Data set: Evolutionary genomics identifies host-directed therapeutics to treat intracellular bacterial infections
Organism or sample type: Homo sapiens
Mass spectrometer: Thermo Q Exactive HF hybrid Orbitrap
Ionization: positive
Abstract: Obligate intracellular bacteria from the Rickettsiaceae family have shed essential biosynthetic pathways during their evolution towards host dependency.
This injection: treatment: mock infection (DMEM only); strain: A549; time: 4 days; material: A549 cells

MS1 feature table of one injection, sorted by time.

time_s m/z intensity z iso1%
458 915.7982 1.2e6 1 73
458 684.6507 1.1e6 - -
458 811.6423 9.2e5 - -
458 619.5669 7.8e5 1 53
459 1184.0767 4.3e6 1 93
459 1179.1213 1.9e6 1 73
459 1200.0720 1.7e6 - -
459 826.6331 1.7e6 1 61
459 615.5765 1.6e6 - -
459 780.6276 1.4e6 - -
459 895.6984 1.2e6 - -
459 636.5933 1.1e6 1 52
459 930.8173 1.1e6 1 27
459 846.7190 1.0e6 - -
459 658.5855 1.0e6 - -
459 1431.2173 8.6e5 1 83
459 674.6090 4.2e6 1 46
460 614.5727 3.7e6 - -
460 619.5288 3.6e6 1 45
460 607.5670 3.1e6 1 44
460 624.5937 2.5e6 1 48
460 657.5823 1.7e6 - -
460 845.7184 1.4e6 - -
460 679.5644 1.3e6 1 55
460 1201.0746 1.2e6 1 48
460 1210.0914 1.0e6 1 85
460 1150.8154 8.0e5 1 80
460 339.2896 2.8e6 - -
460 810.6389 1.6e6 - -
460 367.3210 1.1e6 1 31
460 589.5559 8.9e5 1 53
461 1226.0875 3.0e6 1 83
461 1242.0823 8.4e5 1 84
462 629.5491 2.6e6 1 41
462 766.5817 1.1e6 - -
462 605.5513 1.6e6 - -
462 683.5596 3.9e6 1 50
462 661.5178 2.0e6 1 42
462 1252.1014 1.6e6 1 82
462 1294.1083 1.2e6 1 93
462 724.6820 1.1e6 1 62
463 671.5601 6.9e6 1 47
463 647.4597 5.5e6 1 45
463 1268.0974 2.3e6 1 88
463 631.5672 1.2e6 1 53
463 678.6041 8.4e6 1 45
463 824.6903 7.9e5 - -
464 668.6121 2.0e6 1 27
464 606.5541 7.4e5 - -
464 860.6963 2.9e6 1 52
465 1293.1629 2.2e6 1 72
465 844.7340 1.3e6 1 26
465 850.6295 1.1e6 1 49
465 1320.1723 1.0e6 1 53
465 838.7144 6.9e6 1 51
465 664.6245 5.4e6 1 49
465 646.6139 2.2e6 1 42
465 721.7183 2.0e6 1 48
465 686.6090 9.8e5 - -
466 706.6828 5.0e6 1 47
466 692.6671 1.3e6 - -
466 735.7345 1.0e7 1 52
466 749.7503 8.7e6 1 57
466 1318.2343 2.7e6 1 67
466 580.6035 2.3e6 1 48
466 693.6899 1.7e6 1 57
466 1483.3129 1.3e6 - -
466 687.5339 9.4e5 - -
467 802.6331 8.3e6 1 49
467 264.2687 2.2e6 - -
467 686.5825 1.1e6 - -
467 855.6647 9.6e5 1 24
467 612.6089 7.7e5 - -
467 878.6636 2.4e6 1 61
467 1482.3032 1.6e6 - -
467 737.7413 1.4e6 1 23
467 829.6860 1.3e6 - -
467 1484.3124 7.6e5 - -
468 795.6905 2.8e6 1 35
468 1292.2188 1.0e6 1 87
469 604.6035 9.3e6 1 44
469 852.6486 8.3e6 1 54
469 644.5961 6.1e6 1 46
469 652.6243 4.9e6 1 48
469 794.6875 4.4e6 - -
469 634.6140 2.6e6 1 50
469 858.6935 2.3e6 1 51
469 636.6292 1.8e6 1 46
469 680.6672 1.4e6 1 41
469 301.7944 8.6e5 - -
470 733.7552 3.5e6 1 58
470 723.7342 2.7e6 1 45
470 709.7188 2.5e6 1 48
470 1076.7902 1.0e6 1 60
470 913.8188 7.3e5 1 69
470 719.7395 4.9e6 1 56
470 606.6192 7.9e6 1 41
470 654.6139 1.4e6 1 49
471 707.7377 1.3e6 1 51
471 628.6020 7.6e5 1 51
